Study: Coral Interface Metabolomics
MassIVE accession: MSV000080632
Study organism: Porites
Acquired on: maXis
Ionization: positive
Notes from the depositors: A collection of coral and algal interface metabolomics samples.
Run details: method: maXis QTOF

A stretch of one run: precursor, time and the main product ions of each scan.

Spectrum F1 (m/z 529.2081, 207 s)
m/z:80.9347; I:7 / m/z:91.0370; I:11 / m/z:136.0635; I:19
m/z:137.0661; I:11 / m/z:145.0583; I:10 / m/z:196.9468; I:8
m/z:216.9977; I:8 / m/z:247.1848; I:8 / m/z:248.0996; I:20
m/z:248.9820; I:9 / m/z:263.1232; I:11 / m/z:263.1587; I:8
m/z:265.1266; I:14 / m/z:266.1306; I:15 / m/z:277.1265; I:19
m/z:288.0956; I:8 / m/z:292.1441; I:12 / m/z:300.9464; I:9
m/z:303.1055; I:7 / m/z:321.1198; I:100 / m/z:322.1194; I:28
m/z:333.0952; I:8 / m/z:334.1699; I:7 / m/z:338.1442; I:25
m/z:350.1121; I:8 / m/z:365.0800; I:10 / m/z:371.9602; I:8
m/z:377.1364; I:8 / m/z:383.1887; I:8 / m/z:439.1590; I:8
m/z:448.1543; I:10 / m/z:468.1467; I:9 / m/z:479.0306; I:9
m/z:484.1814; I:18 / m/z:501.2112; I:9 / m/z:512.1783; I:11

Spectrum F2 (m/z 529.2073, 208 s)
m/z:119.0659; I:10 / m/z:120.0289; I:12 / m/z:134.0599; I:12
m/z:136.0667; I:23 / m/z:142.0192; I:13 / m/z:146.0461; I:15
m/z:164.0652; I:13 / m/z:220.0686; I:10 / m/z:233.0928; I:12
m/z:234.0863; I:15 / m/z:248.1014; I:19 / m/z:249.1030; I:12
m/z:251.1070; I:11 / m/z:265.1263; I:13 / m/z:274.0835; I:20
m/z:277.1323; I:26 / m/z:288.0015; I:11 / m/z:288.0959; I:13
m/z:292.1359; I:11 / m/z:321.1208; I:100 / m/z:322.1274; I:31
m/z:322.1786; I:11 / m/z:332.0873; I:14 / m/z:337.1007; I:13
m/z:338.1460; I:16 / m/z:339.0095; I:11 / m/z:340.0424; I:11
m/z:349.1346; I:14 / m/z:356.9933; I:11 / m/z:369.1821; I:14
m/z:370.9526; I:11 / m/z:374.9759; I:12 / m/z:393.0101; I:11
m/z:481.2172; I:13 / m/z:485.1903; I:14 / m/z:502.2245; I:10

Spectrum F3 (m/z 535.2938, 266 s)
m/z:95.0725; I:8 / m/z:114.0927; I:21 / m/z:131.1187; I:15
m/z:149.0531; I:8 / m/z:163.1364; I:9 / m/z:175.0501; I:9
m/z:178.0216; I:8 / m/z:205.0950; I:13 / m/z:252.7986; I:9
m/z:265.9980; I:8 / m/z:282.1116; I:10 / m/z:329.0374; I:11
m/z:337.1143; I:9 / m/z:342.2464; I:10 / m/z:342.9228; I:8
m/z:352.9351; I:9 / m/z:367.2360; I:31 / m/z:368.2384; I:19
m/z:377.8457; I:8 / m/z:385.0577; I:9 / m/z:396.2887; I:21
m/z:397.2883; I:13 / m/z:398.0789; I:10 / m/z:399.8140; I:8
m/z:413.3083; I:13 / m/z:416.6620; I:8 / m/z:438.3104; I:13
m/z:439.3173; I:21 / m/z:439.3904; I:11 / m/z:453.1851; I:8
m/z:455.3352; I:100 / m/z:456.3464; I:26 / m/z:457.3459; I:14
m/z:462.2563; I:10 / m/z:471.0938; I:10 / m/z:473.1325; I:11

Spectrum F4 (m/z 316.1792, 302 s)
m/z:50.9863; I:4 / m/z:67.9246; I:3 / m/z:89.0056; I:3
m/z:93.0552; I:3 / m/z:97.0522; I:4 / m/z:101.0466; I:5
m/z:104.8773; I:3 / m/z:105.0213; I:8 / m/z:111.0299; I:3
m/z:118.0746; I:3 / m/z:137.0901; I:4 / m/z:149.0506; I:9
m/z:173.0856; I:4 / m/z:173.1124; I:4 / m/z:174.8949; I:4
m/z:184.1013; I:7 / m/z:185.1058; I:4 / m/z:186.1213; I:11
m/z:187.1283; I:9 / m/z:198.1206; I:21 / m/z:199.1261; I:6
m/z:200.1330; I:5 / m/z:201.1409; I:3 / m/z:202.1462; I:6
m/z:211.1316; I:3 / m/z:212.1370; I:100 / m/z:213.1430; I:41
m/z:214.1498; I:13 / m/z:215.1537; I:4 / m/z:226.1512; I:6
m/z:252.1668; I:5 / m/z:280.2063; I:7 / m/z:286.2455; I:5
m/z:287.2567; I:4 / m/z:314.1726; I:4 / m/z:316.1783; I:46

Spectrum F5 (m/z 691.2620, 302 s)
m/z:93.0629; I:9 / m/z:104.0929; I:10 / m/z:105.0565; I:8
m/z:105.8916; I:8 / m/z:216.0531; I:9 / m/z:267.1242; I:9
m/z:290.2631; I:8 / m/z:332.7546; I:9 / m/z:339.1783; I:11
m/z:351.1697; I:10 / m/z:379.1413; I:10 / m/z:390.7282; I:10
m/z:395.1296; I:9 / m/z:456.0884; I:9 / m/z:458.7286; I:8
m/z:462.0427; I:8 / m/z:481.0869; I:9 / m/z:485.0365; I:8
m/z:491.1277; I:11 / m/z:493.1651; I:8 / m/z:501.1475; I:8
m/z:514.1898; I:9 / m/z:557.2293; I:7 / m/z:574.2383; I:15
m/z:600.2258; I:8 / m/z:613.2639; I:8 / m/z:614.2363; I:16
m/z:617.1590; I:9 / m/z:635.2280; I:8 / m/z:659.2255; I:8
m/z:660.2394; I:15 / m/z:661.2450; I:24 / m/z:662.2488; I:9
m/z:666.2874; I:8 / m/z:673.2618; I:9 / m/z:691.2566; I:100

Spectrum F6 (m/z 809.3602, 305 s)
m/z:94.0552; I:14 / m/z:125.0220; I:11 / m/z:173.1144; I:11
m/z:182.1861; I:11 / m/z:245.2245; I:19 / m/z:246.2235; I:17
m/z:262.2469; I:21 / m/z:267.1178; I:12 / m/z:270.0825; I:15
m/z:280.2683; I:11 / m/z:290.1684; I:11 / m/z:307.2872; I:11
m/z:317.1253; I:11 / m/z:332.0205; I:33 / m/z:350.0364; I:100
m/z:352.0402; I:12 / m/z:365.8253; I:12 / m/z:368.0454; I:49
m/z:392.0449; I:15 / m/z:416.8691; I:15 / m/z:417.0436; I:10
m/z:417.3360; I:14 / m/z:440.0492; I:11 / m/z:499.1472; I:10
m/z:512.0940; I:55 / m/z:516.3740; I:10 / m/z:530.1026; I:23
m/z:556.8990; I:12 / m/z:594.2498; I:12 / m/z:612.2603; I:11
m/z:630.3130; I:19 / m/z:647.3080; I:26 / m/z:648.3284; I:10
m/z:733.7184; I:12 / m/z:773.3302; I:14 / m/z:809.3498; I:13

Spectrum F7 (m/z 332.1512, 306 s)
m/z:97.9805; I:7 / m/z:105.0190; I:9 / m/z:140.9884; I:6
m/z:149.0515; I:100 / m/z:149.1575; I:5 / m/z:150.0523; I:12
m/z:190.9507; I:11 / m/z:194.9768; I:8 / m/z:206.9697; I:8
m/z:221.1053; I:14 / m/z:235.1616; I:8 / m/z:245.0769; I:7
m/z:252.9030; I:10 / m/z:257.1888; I:11 / m/z:267.1913; I:10
m/z:271.0864; I:12 / m/z:282.0817; I:12 / m/z:282.1919; I:8
m/z:288.9574; I:9 / m/z:296.0561; I:6 / m/z:312.1711; I:7
m/z:318.0818; I:6 / m/z:330.2754; I:10

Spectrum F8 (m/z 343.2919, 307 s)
m/z:95.0721; I:11 / m/z:105.0280; I:9 / m/z:106.0246; I:15
m/z:109.0884; I:13 / m/z:116.0505; I:10 / m/z:125.0197; I:9
m/z:135.0170; I:9 / m/z:136.0608; I:13 / m/z:137.0598; I:10
m/z:164.9170; I:10 / m/z:166.9965; I:10 / m/z:183.1759; I:14
m/z:184.1150; I:7 / m/z:185.1252; I:6 / m/z:197.0056; I:11
m/z:197.0976; I:13 / m/z:226.2114; I:16 / m/z:237.9958; I:6
m/z:240.2260; I:100 / m/z:241.2324; I:14 / m/z:242.2468; I:5
m/z:249.0481; I:10 / m/z:272.8598; I:5

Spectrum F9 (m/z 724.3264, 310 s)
m/z:80.9321; I:8 / m/z:116.9067; I:9 / m/z:149.0482; I:9
m/z:196.8522; I:9 / m/z:225.1108; I:9 / m/z:229.1884; I:8
m/z:262.2440; I:8 / m/z:264.9907; I:8 / m/z:265.0198; I:8
m/z:268.0836; I:7 / m/z:283.0098; I:13 / m/z:305.1583; I:9
m/z:329.0230; I:7 / m/z:349.9538; I:11 / m/z:359.1642; I:9
m/z:364.8982; I:8 / m/z:365.1944; I:10 / m/z:388.7230; I:11
m/z:409.1560; I:16 / m/z:416.7108; I:10 / m/z:425.1653; I:8
m/z:427.0618; I:60 / m/z:428.0609; I:17 / m/z:431.9346; I:8
m/z:445.0713; I:100 / m/z:446.0774; I:13 / m/z:447.0993; I:8
m/z:451.0253; I:7 / m/z:469.0295; I:9 / m/z:614.1899; I:9
m/z:634.2437; I:9 / m/z:635.0650; I:8 / m/z:664.8875; I:8
m/z:706.2994; I:13 / m/z:706.3369; I:12 / m/z:724.3292; I:25

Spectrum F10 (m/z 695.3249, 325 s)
m/z:121.0877; I:6 / m/z:145.0370; I:6 / m/z:161.1241; I:7
m/z:163.1018; I:8 / m/z:177.0865; I:7 / m/z:211.7994; I:6
m/z:215.1716; I:6 / m/z:219.1350; I:7 / m/z:220.1633; I:5
m/z:227.1016; I:5 / m/z:239.1689; I:6 / m/z:257.1855; I:6
m/z:259.2029; I:10 / m/z:274.7052; I:6 / m/z:302.1964; I:6
m/z:332.9541; I:5 / m/z:333.7780; I:6 / m/z:347.0985; I:5
m/z:373.1464; I:5 / m/z:392.1559; I:5 / m/z:404.3981; I:6
m/z:427.2459; I:6 / m/z:440.2409; I:6 / m/z:445.9988; I:7
m/z:448.9802; I:6 / m/z:455.1805; I:5 / m/z:487.2851; I:6
m/z:533.2693; I:12 / m/z:538.8557; I:6 / m/z:571.0134; I:7
m/z:579.3084; I:6 / m/z:602.7113; I:6 / m/z:622.1816; I:5
m/z:659.3224; I:6 / m/z:693.3168; I:6 / m/z:695.3257; I:100

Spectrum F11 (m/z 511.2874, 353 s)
m/z:86.0813; I:4 / m/z:95.0701; I:4 / m/z:102.0401; I:4
m/z:104.0941; I:6 / m/z:110.0915; I:6 / m/z:132.0931; I:15
m/z:133.0938; I:5 / m/z:138.9022; I:3 / m/z:167.0427; I:6
m/z:173.1247; I:5 / m/z:176.8774; I:4 / m/z:177.1022; I:4
m/z:185.0089; I:4 / m/z:187.1022; I:4 / m/z:219.1996; I:5
m/z:234.1260; I:5 / m/z:238.1491; I:4 / m/z:251.0819; I:5
m/z:255.9658; I:4 / m/z:259.9151; I:4 / m/z:267.1533; I:4
m/z:271.1156; I:4 / m/z:276.9996; I:4 / m/z:277.8240; I:4
m/z:296.8465; I:4 / m/z:322.2038; I:6 / m/z:327.2043; I:4
m/z:349.2276; I:5 / m/z:363.9113; I:5 / m/z:376.7913; I:4
m/z:379.8187; I:3 / m/z:400.1835; I:5 / m/z:460.2704; I:5
m/z:468.3621; I:3 / m/z:479.1693; I:4 / m/z:511.2879; I:100

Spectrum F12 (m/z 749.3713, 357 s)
m/z:85.0148; I:7 / m/z:119.0769; I:8 / m/z:133.0973; I:6
m/z:142.9282; I:5 / m/z:147.0719; I:5 / m/z:157.0923; I:5
m/z:163.0536; I:5 / m/z:167.1662; I:6 / m/z:186.9447; I:5
m/z:189.1227; I:6 / m/z:190.1246; I:6 / m/z:204.1339; I:5
m/z:219.1615; I:5 / m/z:229.1472; I:5 / m/z:241.1528; I:5
m/z:255.2032; I:5 / m/z:258.8108; I:6 / m/z:270.2230; I:5
m/z:309.2081; I:6 / m/z:324.2089; I:5 / m/z:349.2539; I:8
m/z:349.9527; I:6 / m/z:432.6856; I:6 / m/z:436.3201; I:6
m/z:452.3544; I:5 / m/z:457.2227; I:6 / m/z:457.3097; I:17
m/z:457.3800; I:5 / m/z:458.3055; I:11 / m/z:475.3663; I:7
m/z:570.3817; I:5 / m/z:587.3167; I:7 / m/z:624.2013; I:5
m/z:625.1005; I:6 / m/z:702.3676; I:5 / m/z:749.3733; I:100
